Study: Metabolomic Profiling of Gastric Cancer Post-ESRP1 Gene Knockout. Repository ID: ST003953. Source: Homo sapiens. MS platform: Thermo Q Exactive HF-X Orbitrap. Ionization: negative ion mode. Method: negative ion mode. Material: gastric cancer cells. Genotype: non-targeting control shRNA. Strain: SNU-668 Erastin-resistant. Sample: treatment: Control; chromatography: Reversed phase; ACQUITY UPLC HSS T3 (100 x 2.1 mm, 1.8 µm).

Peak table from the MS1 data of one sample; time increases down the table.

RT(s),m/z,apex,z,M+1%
127,125.872,4.1e5,-,-
127,184.943,3.5e5,-,-
127,89.026,3.4e5,-,-
127,213.889,2.5e6,-,-
127,215.886,1.7e6,-,-
127,157.862,1.7e6,-,-
127,124.890,3.2e5,-,-
129,80.974,1.7e6,-,-
129,360.141,6.1e5,-,-
129,146.970,4.5e5,-,-
129,182.946,4.6e5,1,12
129,125.872,4.1e5,-,-
129,130.086,1.7e6,-,-
130,192.975,6.3e5,1,17
130,92.927,1.6e6,-,-
131,78.958,2.6e6,-,-
132,89.039,7.6e5,-,-
133,89.007,6.9e5,-,-
134,89.020,3.3e5,-,-
135,111.019,1.8e6,-,-
136,80.974,1.2e6,-,-
136,117.018,7.1e5,-,-
137,130.086,1.7e6,-,-
138,89.038,6.3e5,-,-
140,103.039,7.4e5,-,-
140,217.119,3.6e5,-,-
141,80.974,1.1e6,-,-
141,103.039,6.9e5,-,-
142,89.007,6.0e5,-,-
143,417.162,1.0e6,-,-
144,244.130,2.8e5,-,-
144,130.983,6.4e5,-,-
144,102.956,1.2e6,-,-
145,130.086,1.8e6,-,-
145,128.034,1.4e6,-,-
148,218.982,3.4e5,-,-
148,89.008,5.8e5,-,-
150,90.027,1.2e6,-,-
152,156.998,4.7e5,-,-
152,111.019,1.5e6,-,-
